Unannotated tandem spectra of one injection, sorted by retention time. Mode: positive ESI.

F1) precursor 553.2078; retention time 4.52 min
87.0377|4
117.0913|4
124.0821|4
149.0585|18
175.1230|5
195.1031|6
225.1831|5
337.1026|4
339.1366|4
441.3193|4
451.2863|4
550.3969|4
550.6479|7
551.3132|8
551.3629|4
551.5706|17
551.6559|9
553.2047|100

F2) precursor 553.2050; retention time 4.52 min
135.1229|2
144.0779|2
166.0855|2
232.1340|3
333.0901|5
334.0964|2
336.6728|2
407.2122|2
427.3586|2
542.3287|2
550.3401|4
550.4173|2
550.9734|2
551.3227|15
551.4175|3
551.5637|3
551.6532|4
553.2026|100

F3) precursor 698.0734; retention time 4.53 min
133.0871|14
166.0859|10
210.1166|13
244.1465|9
323.8472|13
335.1755|10
353.1812|12
355.2167|17
385.1648|8
415.2814|8
536.9703|10
683.0621|8
690.7344|9
695.4034|8
696.0650|14
696.3721|12
696.4202|33
698.0742|100

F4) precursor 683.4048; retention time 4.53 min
178.1146|8
188.1033|6
232.1252|8
337.1061|40
338.1095|44
339.1072|9
353.1776|7
365.1367|76
366.1402|100
367.1407|13
665.0583|6
679.4654|6
680.3569|8
680.4619|11
681.4064|6
681.4775|6
681.7230|12
683.4026|57

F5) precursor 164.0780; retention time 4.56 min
91.0525|1
105.0308|100
106.0343|8
135.0432|2
136.0231|1
164.0785|36

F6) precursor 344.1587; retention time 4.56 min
105.0305|13
106.0337|1
163.0746|100
164.0775|11

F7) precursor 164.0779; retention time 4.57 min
77.0352|3
91.0532|2
104.9998|1
105.0304|100
106.0344|8
123.0447|1
149.0647|1
164.0792|32

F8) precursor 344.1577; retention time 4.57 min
105.0310|13
106.0344|1
163.0746|100
164.0783|11

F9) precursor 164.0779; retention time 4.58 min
91.0526|2
105.0307|100
106.0337|6
160.1838|1
164.0780|30

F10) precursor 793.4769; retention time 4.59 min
89.0568|4
117.0914|2
131.0718|1
133.0846|8
155.0980|2
177.1093|2
188.1089|1
221.1429|1
243.1524|2
247.2079|3
265.1580|1
291.2253|2
333.2170|1
782.9841|1
790.4567|3
790.9914|14
791.4988|13
793.4732|100

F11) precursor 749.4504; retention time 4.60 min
89.0559|2
133.0873|5
177.1117|5
188.1051|1
199.1234|2
221.1368|3
232.1305|1
243.1494|2
265.1646|2
291.2323|2
333.2191|1
365.1425|1
707.2936|2
738.4603|1
746.4363|3
746.9688|18
747.4716|15
749.4461|100

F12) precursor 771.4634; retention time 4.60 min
89.0573|3
133.0828|5
144.0779|1
177.1131|3
199.1242|1
221.1411|3
247.2047|2
291.2329|2
365.1390|3
427.1083|6
428.1182|2
445.1196|1
451.2312|1
760.9777|2
768.4463|3
768.9785|16
769.4843|14
771.4602|100

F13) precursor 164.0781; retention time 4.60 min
77.0363|2
105.0307|100
106.0342|13
107.0377|1
164.0777|42

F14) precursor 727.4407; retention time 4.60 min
89.0562|4
124.0769|2
133.0849|7
144.0766|2
165.0914|1
177.1137|5
188.1044|2
210.1140|2
221.1377|3
243.1549|3
247.2052|2
254.1437|2
291.2322|2
716.4409|3
724.4269|4
724.9498|11
725.4556|9
727.4338|100

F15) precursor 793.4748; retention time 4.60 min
87.0376|2
133.0838|5
175.1143|2
177.1067|3
188.1040|3
247.2080|3
265.1693|2
291.2290|3
333.2191|2
335.2625|3
365.1357|4
495.2492|3
539.2908|2
655.3672|2
790.4897|3
790.9946|11
791.5020|21
793.4723|100

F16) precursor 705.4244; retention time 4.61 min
133.0834|1
365.1370|100
366.1403|18
367.1445|1
702.9438|3
703.4438|2
705.4205|16

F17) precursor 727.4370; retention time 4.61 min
87.0427|1
89.0564|2
133.0845|4
146.0922|1
168.1072|1
177.1137|3
199.1264|1
221.1356|2
243.1522|1
247.2059|2
265.1654|1
291.2321|3
716.4435|1
716.9411|2
724.4324|3
724.9545|12
725.4575|9
727.4338|100

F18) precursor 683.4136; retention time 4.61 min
89.0566|3
133.0843|6
144.0768|1
165.0909|2
177.1125|3
221.1372|3
243.1529|1
247.2074|2
291.2317|2
337.1080|4
338.1088|4
365.1375|10
366.1409|12
367.1443|2
680.3987|2
680.9293|7
681.4338|7
683.4081|100

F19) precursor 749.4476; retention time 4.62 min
85.0969|1
121.0622|2
131.0600|1
133.0845|2
144.0754|1
166.0969|1
177.1119|3
188.0986|1
245.1444|1
291.2342|3
309.1903|2
355.2276|1
683.9123|2
738.9584|2
746.4458|3
746.9705|17
747.4713|15
749.4462|100

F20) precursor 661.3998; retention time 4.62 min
89.0562|4
133.0842|6
165.0929|1
166.0907|2
177.1135|5
199.1227|2
221.1408|4
243.1522|4
247.2070|3
265.1645|2
291.2372|3
365.1363|17
366.1427|4
650.4054|1
650.9022|1
658.9174|8
659.4144|5
661.3942|100

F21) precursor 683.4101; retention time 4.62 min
87.0395|1
89.0555|2
133.0849|4
165.0921|1
177.1115|3
199.1261|1
221.1406|3
291.2362|2
337.1079|2
338.1105|2
365.1362|6
366.1408|4
672.4174|2
672.9178|1
680.3961|3
680.9309|12
681.4332|10
683.4088|100

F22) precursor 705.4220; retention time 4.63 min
124.0801|1
133.0847|5
144.0752|1
177.1108|3
188.1056|2
221.1394|2
247.2057|1
265.1595|2
291.2309|1
337.2064|1
365.1372|25
366.1413|7
495.2527|2
694.4359|1
702.4104|2
702.9435|13
703.4489|12
705.4208|100

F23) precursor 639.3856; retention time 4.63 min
85.0974|1
89.0561|2
124.0791|1
133.0844|5
144.0768|2
155.0973|1
165.0901|2
177.1117|4
221.1385|3
243.1514|2
247.2059|1
291.2400|2
338.0989|1
339.1594|2
636.3631|2
636.9020|7
637.4031|5
639.3820|100

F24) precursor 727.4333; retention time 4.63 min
127.1444|2
133.0840|5
163.1154|2
165.0994|2
177.1122|3
210.1115|2
247.2071|4
291.2335|2
451.2255|2
661.4028|2
661.8972|2
716.4410|2
716.9466|2
724.4153|4
724.4769|3
724.9567|9
725.4567|13
727.4327|100

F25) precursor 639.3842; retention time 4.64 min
89.0560|3
133.0839|3
177.1124|4
188.1023|1
199.1255|1
221.1403|2
243.1527|1
247.2077|2
265.1650|1
291.2304|3
339.1536|2
343.2267|1
628.4001|1
628.8879|2
636.3773|2
636.9046|10
637.4078|7
639.3820|100

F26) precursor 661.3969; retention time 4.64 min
89.0577|2
133.0842|6
144.0753|1
177.1106|2
199.1217|1
210.1138|1
221.1408|1
243.1569|2
247.2040|2
291.2351|3
365.1343|3
650.3878|1
650.9107|2
658.3804|2
658.9076|6
659.0616|1
659.4139|8
661.3953|100

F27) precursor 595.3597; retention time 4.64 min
89.0548|2
102.0628|1
133.0845|4
146.0915|2
155.1021|1
177.1100|5
199.1242|2
221.1367|1
243.1576|1
247.2057|2
291.2314|3
521.2937|1
584.3599|1
592.3461|3
592.8743|4
593.3764|3
593.8431|1
595.3571|100

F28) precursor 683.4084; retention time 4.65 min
124.0780|2
133.0840|5
166.0932|3
199.1267|2
221.1397|2
287.1732|2
291.2373|2
335.1705|2
337.1042|4
338.1003|2
365.1361|5
366.1445|4
679.4564|2
680.4045|4
680.4625|2
680.9313|11
681.4349|7
683.4081|100

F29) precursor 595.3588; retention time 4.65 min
89.0560|3
102.0647|1
133.0848|4
165.0925|1
166.0900|1
177.1124|3
188.1029|1
210.1198|1
243.1534|1
265.1653|1
291.2359|3
521.2996|1
584.3668|2
584.8743|2
592.3472|2
592.8786|4
593.3839|4
595.3564|100

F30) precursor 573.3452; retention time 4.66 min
85.0985|1
87.0413|1
89.0563|2
131.0702|1
133.0839|3
166.0916|2
177.1103|3
199.1273|1
291.2305|1
499.7854|1
562.3448|2
570.3425|2
570.6726|1
570.8632|4
571.0002|1
571.3677|3
571.6492|1
573.3439|100

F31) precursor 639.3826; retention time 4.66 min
85.0985|1
89.0515|1
133.0836|1
177.1107|3
199.1279|3
243.1508|1
265.1633|2
325.7038|1
335.2530|1
337.1049|2
338.1086|4
355.2335|1
627.4741|2
636.3799|4
636.4397|3
636.8973|6
637.4055|8
639.3828|100

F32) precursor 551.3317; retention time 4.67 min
121.0624|3
133.0853|4
155.0996|2
177.1125|3
199.1252|2
221.1411|2
243.1495|3
247.2047|3
291.2328|2
298.1671|2
419.2290|2
477.2618|2
477.7755|2
548.3274|3
548.3883|3
548.8503|4
549.3212|2
551.3301|100

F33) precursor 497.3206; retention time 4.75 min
85.0985|4
89.0565|7
124.0758|1
133.0827|5
177.1118|6
188.1026|4
239.1508|1
283.1782|2
327.2025|2
395.2327|2
395.7267|2
486.3304|2
486.8367|2
494.3098|3
494.8258|2
495.3312|3
495.3878|2
497.3196|100

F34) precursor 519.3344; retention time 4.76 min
113.1317|1
166.0882|1
177.1116|1
516.3235|1
516.8537|2
517.3713|100
519.3339|46

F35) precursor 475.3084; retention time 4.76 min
89.0547|3
111.1130|1
133.0839|2
155.0990|2
177.1252|1
427.3223|1
464.3201|1
472.2999|2
473.3461|100
475.3059|50

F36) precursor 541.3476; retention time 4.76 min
85.0962|2
89.0559|4
99.1132|2
133.0851|7
177.1114|4
199.1244|2
221.1386|2
265.1555|1
309.1915|1
317.1851|1
422.6824|1
530.3506|2
538.3402|2
538.8356|2
538.8875|2
539.3361|3
539.4147|3
541.3463|100

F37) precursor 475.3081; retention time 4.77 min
85.0989|3
89.0565|4
133.0843|3
144.0749|1
155.0993|3
166.0908|2
177.1134|4
373.2084|2
429.3430|1
464.3201|1
472.2922|2
472.7946|1
473.3464|100
475.3059|94

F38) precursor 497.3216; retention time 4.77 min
89.0551|3
99.1148|1
133.0852|4
134.0878|2
144.1024|1
155.0996|1
166.0890|1
177.1131|3
188.1026|1
212.1364|1
221.1385|2
301.2172|1
395.2343|1
395.8925|1
486.3291|1
494.3022|1
495.3154|4
497.3197|100

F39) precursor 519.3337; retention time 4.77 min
89.0550|2
124.0792|1
133.0842|1
166.0890|1
177.1158|2
188.0936|1
210.1153|1
337.1084|1
516.8321|2
517.3717|100
519.3347|83

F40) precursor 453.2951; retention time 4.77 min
80.0468|1
89.0573|3
99.1151|1
102.0626|1
113.1276|2
133.0840|5
135.0847|1
146.0966|2
155.0989|2
166.0920|2
177.1118|3
188.0954|1
210.1133|1
283.1710|2
439.2489|1
450.7818|2
451.2652|1
453.2945|100

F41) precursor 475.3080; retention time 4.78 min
85.0994|2
89.0564|2
102.0635|1
133.0831|2
155.0997|1
166.0903|1
177.1106|3
188.1066|1
199.1267|1
210.1158|1
221.1361|1
373.2145|2
464.3123|1
464.8209|1
472.3000|2
472.7976|1
473.3449|63
475.3065|100

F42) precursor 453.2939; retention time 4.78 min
85.0997|1
89.0567|1
133.0840|6
155.0957|2
166.0828|1
168.1117|1
177.1139|3
178.1103|1
199.1279|2
221.1381|2
351.1985|1
362.2175|1
442.8005|1
450.7845|4
450.8257|1
451.2807|2
451.3648|1
453.2939|100

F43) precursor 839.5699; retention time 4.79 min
365.1328|1
820.9723|1
835.6165|1
837.5612|1
837.6263|1
839.5681|100

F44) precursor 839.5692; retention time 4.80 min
133.0854|1
835.6102|3
836.6231|2
839.5683|100

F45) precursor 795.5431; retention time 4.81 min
791.5930|1
795.5428|100

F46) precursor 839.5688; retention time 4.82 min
835.6250|2
836.5988|1
836.6407|1
839.5696|100

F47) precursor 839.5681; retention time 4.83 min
327.2876|1
818.6041|1
835.6202|1
836.5163|1
836.6144|1
837.5026|1
839.5687|100

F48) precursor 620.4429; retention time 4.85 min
331.9538|2
393.9711|2
455.9877|2
475.9940|2
477.9923|3
540.0062|10
541.0089|2
558.0208|3
620.4431|100

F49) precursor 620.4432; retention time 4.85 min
477.9872|3
540.0060|6
558.0182|2
620.4426|100

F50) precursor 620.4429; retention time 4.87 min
393.9713|2
413.9800|2
455.9890|2
475.9926|2
477.9937|4
540.0057|7
558.0152|2
620.4430|100

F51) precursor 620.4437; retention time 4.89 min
393.9670|1
413.9773|2
478.0049|2
540.0040|5
558.0193|3
620.4418|100

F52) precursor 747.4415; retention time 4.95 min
133.0854|2
259.0321|2
315.0969|1
316.0995|1
321.2371|1
325.2047|1
371.1593|1
385.1825|2
389.1654|3
390.1710|3
442.2072|1
445.1647|2
445.2338|100
445.3527|1
446.2350|30
446.3764|1
447.2407|6
734.6050|2

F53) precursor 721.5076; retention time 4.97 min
177.1133|1
325.1917|1
337.0975|1
337.2095|2
363.2084|1
385.1810|2
403.1928|1
409.1994|2
453.1777|1
455.2661|1
481.2809|1
588.7773|1
660.0177|1
679.4185|1
718.4363|1
719.4631|2
719.8269|1
721.5063|100

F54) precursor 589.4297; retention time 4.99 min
164.0871|1
182.0287|1
271.0844|1
295.2248|1
337.1102|1
345.9932|1
371.1832|1
409.3540|1
411.3745|2
416.2823|1
543.2792|1
545.2990|1
573.1479|1
586.0403|1
586.4872|1
587.4011|2
587.4994|1
589.4294|100

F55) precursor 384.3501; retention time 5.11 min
97.0961|13
102.0909|15
102.1118|4
103.0355|9
120.1001|7
142.9685|9
149.0595|7
251.1942|7
253.1069|4
295.2830|5
299.0090|6
309.2874|15
311.3024|4
338.8311|5
340.3423|5
364.2868|5
382.3346|4
384.3505|100

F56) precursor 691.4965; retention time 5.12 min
184.0745|4
205.0953|4
293.9930|4
337.1095|7
341.1992|4
365.1386|9
374.8062|5
430.3465|4
454.1779|4
533.2646|5
579.3557|4
631.4169|5
657.4887|4
688.3849|5
688.9178|4
689.3869|9
689.5609|5
691.4945|100

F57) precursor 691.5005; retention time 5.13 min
235.9960|3
237.1044|3
373.2504|4
379.3382|3
415.2388|4
439.2117|3
568.4489|3
584.1135|4
587.3071|3
604.3598|4
631.3809|5
631.4246|6
632.4263|4
647.5394|3
649.2775|4
688.9250|4
689.4099|5
691.4982|100

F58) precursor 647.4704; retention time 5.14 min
161.0911|3
307.1854|4
335.9321|3
336.9895|5
337.0343|4
337.1050|100
338.1060|18
395.3694|4
417.2216|5
489.1401|4
493.0829|5
573.5819|6
628.7331|3
644.4390|5
644.4855|3
645.3880|6
645.4740|10
647.4698|100

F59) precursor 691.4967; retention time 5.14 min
115.9548|4
157.0965|3
174.9659|4
267.1508|4
297.0965|3
329.8411|4
363.2749|4
375.2470|4
396.3679|7
397.1828|3
445.7659|4
449.2072|4
487.3054|4
510.4144|8
544.2401|4
677.4622|3
689.4620|6
691.4956|100

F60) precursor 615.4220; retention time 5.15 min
105.0305|5
107.0684|6
211.1455|5
277.1961|4
307.0224|8
309.3235|6
370.2527|5
407.3349|4
431.2877|6
434.3659|5
487.3163|4
589.6568|6
593.1738|5
593.2186|6
612.4036|4
612.4769|5
613.4309|10
615.4244|100

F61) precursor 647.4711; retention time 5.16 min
149.0598|2
173.0749|3
189.1029|2
295.2193|3
306.1913|2
313.2720|2
337.1046|77
338.1031|3
350.1959|3
434.0505|3
477.3729|2
541.2437|3
644.3904|4
644.4688|3
644.6052|3
645.2500|3
645.4275|6
647.4709|100

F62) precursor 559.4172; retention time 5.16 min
127.0409|4
182.0334|4
201.0419|4
205.1935|3
215.0277|4
263.1252|3
282.1122|4
375.1874|4
385.3093|4
443.2253|4
465.3596|5
505.1151|4
520.9386|4
529.5928|4
555.3727|4
557.3533|7
557.4059|8
559.4152|100

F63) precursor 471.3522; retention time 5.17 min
159.1143|13
167.1431|10
177.0889|11
177.1234|19
191.1758|21
206.2096|11
209.0831|11
209.9793|10
249.1594|10
293.2275|11
305.1792|15
337.2428|12
367.2943|14
383.3298|18
427.3828|10
451.3169|12
453.3364|100
469.3428|29

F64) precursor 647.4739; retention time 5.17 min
161.1267|3
195.0923|3
219.0995|4
225.1538|3
293.2085|3
317.1871|3
337.1067|100
338.1230|6
348.1182|3
450.3949|3
459.3791|4
485.8487|3
606.2624|3
644.0030|3
644.5852|6
645.3857|4
645.4587|4
647.4693|77

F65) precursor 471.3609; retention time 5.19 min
137.1322|3
191.0113|3
199.1284|4
205.1635|3
219.0662|3
245.1537|3
340.0871|3
353.2721|4
366.2928|5
409.3009|3
410.2987|3
416.3851|4
428.3642|3
453.3379|11
454.3282|4
455.3464|3
469.3265|14
471.3674|100

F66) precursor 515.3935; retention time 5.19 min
178.1061|2
189.1593|2
213.1697|2
231.1405|1
243.1171|1
277.2155|2
279.0964|2
281.2633|1
287.1581|1
291.2656|1
335.2177|2
389.2763|2
452.3479|2
467.2629|2
498.4219|2
513.3317|3
513.3700|7
515.3925|100

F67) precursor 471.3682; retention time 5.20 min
95.0799|3
133.0965|3
175.1160|3
179.1087|2
247.1695|3
263.2413|3
283.2454|3
285.1841|3
345.0867|2
353.2709|3
377.2922|2
403.3450|3
423.3278|4
430.9597|2
446.1881|2
468.8453|4
469.3412|10
471.3656|100

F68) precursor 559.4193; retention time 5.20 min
133.0833|4
200.1599|3
209.1169|3
275.0198|3
299.0786|3
391.3012|4
414.2902|2
443.3502|2
503.2352|2
539.2364|2
542.4542|3
556.3702|4
557.3438|7
557.3990|4
557.4542|2
557.6406|2
557.8475|2
559.4172|100

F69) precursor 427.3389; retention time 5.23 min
115.0350|2
115.0741|3
137.0928|4
153.0888|3
189.1595|2
193.1582|2
217.1632|4
271.1921|2
311.3012|3
369.3364|3
381.3127|5
393.3559|3
406.8074|3
409.3072|2
411.3269|4
411.3858|5
425.3394|3
427.3385|100

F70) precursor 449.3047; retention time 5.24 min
139.1436|7
149.1419|9
159.1101|7
174.1053|8
177.1665|8
183.9542|7
269.2225|7
277.2240|8
293.1570|6
307.2757|8
323.2714|9
329.3225|8
337.2235|7
337.2800|8
369.3141|14
429.3737|11
431.3264|9
449.3049|100

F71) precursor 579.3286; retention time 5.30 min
180.9894|50
216.9908|16
219.0103|16
234.9991|23
237.0536|20
262.9958|100
263.9974|16
293.1161|23
319.0615|48
349.1754|13
375.1273|31
393.1316|16
449.1975|72
450.1996|29
505.2561|19
506.2612|15
523.2660|30
579.3337|68

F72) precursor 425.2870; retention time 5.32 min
93.0649|5
125.1310|3
137.0958|3
175.1561|3
177.2112|3
180.9900|5
181.1252|4
187.1081|4
255.0610|3
266.2681|3
271.1557|3
316.1269|3
333.2280|4
365.1365|5
393.3496|5
405.3355|4
423.3542|4
425.2878|100

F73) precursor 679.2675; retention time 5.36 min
175.1119|5
195.1238|4
240.1392|4
291.1952|4
309.2137|4
337.1070|44
338.1095|6
339.1141|5
365.1361|100
366.1388|40
366.1864|4
367.1447|7
395.1975|4
660.4951|4
675.4489|5
677.3636|5
677.4185|6
677.4655|8

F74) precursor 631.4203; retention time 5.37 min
193.0894|4
222.1377|5
229.1032|4
233.1116|5
236.9348|6
321.2089|5
378.9178|4
460.0564|4
462.3354|4
486.2960|4
509.3445|5
522.4740|5
592.0479|4
593.3838|4
611.4319|4
628.0421|7
629.4393|22
631.4228|100

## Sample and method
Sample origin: Homo sapiens
Instrument: maXis
Study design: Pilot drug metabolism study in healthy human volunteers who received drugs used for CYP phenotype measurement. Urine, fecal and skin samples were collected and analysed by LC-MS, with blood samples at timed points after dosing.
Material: feces
Clinical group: healthy
Data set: DrugMetabolism
MassIVE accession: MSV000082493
